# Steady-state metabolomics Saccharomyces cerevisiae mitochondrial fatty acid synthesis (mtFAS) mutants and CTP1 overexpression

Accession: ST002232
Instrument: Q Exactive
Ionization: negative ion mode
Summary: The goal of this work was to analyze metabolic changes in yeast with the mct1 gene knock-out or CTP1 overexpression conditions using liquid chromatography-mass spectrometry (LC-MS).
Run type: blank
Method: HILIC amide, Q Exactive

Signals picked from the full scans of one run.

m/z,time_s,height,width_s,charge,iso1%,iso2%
209.083,88,1.7e6,7,-,-,-
335.137,88,1.7e6,3,-,-,-
308.126,88,1.7e6,7,-,-,-
319.142,88,1.7e6,5,-,-,-
281.115,88,1.6e6,4,-,-,-
188.047,88,1.6e6,14,-,-,-
227.094,88,1.5e6,11,-,-,-
315.111,88,1.5e6,9,-,-,-
231.100,88,1.5e6,7,-,-,-
216.053,88,1.5e6,1,-,-,-
163.099,88,1.5e6,14,-,-,-
224.069,88,1.5e6,2,-,-,-
254.079,88,1.4e6,7,-,-,-
176.066,88,1.4e6,7,-,-,-
307.106,88,1.4e6,11,-,-,-
242.116,88,1.4e6,13,-,-,-
201.042,88,1.4e6,10,-,-,-
192.078,88,1.4e6,4,-,-,-
256.084,88,1.4e6,4,-,-,-
245.115,88,1.4e6,6,-,-,-
306.111,88,1.3e6,6,-,-,-
324.121,88,1.3e6,3,-,-,-
190.110,88,1.3e6,6,-,-,-
245.079,88,1.3e6,6,-,-,-
258.099,88,1.3e6,8,-,-,-
192.089,88,1.3e6,4,-,-,-
348.132,88,1.3e6,2,-,-,-
320.137,88,1.2e6,1,-,-,-
285.110,88,1.2e6,4,-,-,-
358.153,88,1.2e6,2,-,-,-
323.137,88,1.1e6,7,-,-,-
337.153,88,1.1e6,2,-,-,-
154.062,88,1.1e6,6,-,-,-
281.127,88,1.1e6,16,-,-,-
243.063,88,1.1e6,2,-,-,-
259.095,88,1.1e6,9,-,-,-
82.030,89,5.6e6,2,-,-,-
251.105,90,6.6e6,3,-,-,-
276.100,90,4.6e6,2,-,-,-
291.111,90,3.9e6,2,-,-,-
241.121,90,3.7e6,4,-,-,-
253.121,90,3.5e6,3,-,-,-
215.105,90,3.5e6,3,-,-,-
187.099,90,3.0e6,8,-,-,-
238.073,90,2.8e6,2,-,-,-
123.068,90,2.4e6,2,-,-,-
330.122,90,2.3e6,2,-,-,-
265.084,90,2.1e6,3,-,-,-
344.137,90,2.0e6,3,-,-,-
252.089,90,1.9e6,4,-,-,-
251.069,90,1.8e6,3,-,-,-
201.097,90,1.8e6,3,-,-,-
240.108,90,1.8e6,1,-,-,-
292.095,90,1.8e6,4,-,-,-
288.100,90,1.7e6,2,-,-,-
271.131,90,1.6e6,7,-,-,-
333.122,90,1.5e6,2,-,-,-
156.040,90,1.5e6,8,-,-,-
137.072,90,1.5e6,2,-,-,-
188.066,90,1.5e6,2,-,-,-
289.095,90,1.5e6,3,-,-,-
137.083,90,1.4e6,11,-,-,-
275.105,90,1.4e6,3,-,-,-
232.120,90,1.4e6,8,-,-,-
212.077,90,1.3e6,2,-,-,-
302.116,90,1.3e6,3,-,-,-
319.106,90,1.3e6,5,-,-,-
250.110,90,1.2e6,2,-,-,-
152.083,90,1.1e6,16,-,-,-
221.058,90,2.8e6,6,-,-,-
269.079,90,1.3e6,2,-,-,-
214.085,90,1.1e6,2,-,-,-
134.895,90,6.3e6,1,-,-,-
249.149,90,1.2e6,2,-,-,-
82.041,91,5.9e6,1,-,-,-
106.047,91,1.8e6,2,-,-,-
142.016,91,1.8e6,4,-,-,-
123.040,91,1.1e6,6,-,-,-
144.044,91,4.7e6,1,-,-,-
132.021,91,4.6e6,1,-,-,-
121.028,91,4.6e6,1,-,-,-
79.030,91,3.7e6,8,-,-,-
145.016,91,3.4e6,2,-,-,-
102.010,91,3.3e6,2,-,-,-
129.034,91,2.9e6,1,-,-,-
156.032,91,2.7e6,2,-,-,-
114.010,91,2.7e6,1,-,-,-
103.018,91,2.5e6,3,-,-,-
168.032,91,2.5e6,3,-,-,-
136.015,91,1.8e6,1,-,-,-
194.047,91,1.7e6,3,-,-,-
117.029,91,1.6e6,3,-,-,-
120.061,91,1.6e6,2,-,-,-
169.040,91,1.5e6,3,-,-,-
128.013,91,1.5e6,6,-,-,-
172.027,91,1.4e6,2,-,-,-
80.002,91,1.3e6,2,-,-,-
145.028,91,1.3e6,7,-,-,-
157.016,91,1.2e6,1,-,-,-
157.060,91,1.2e6,4,-,-,-
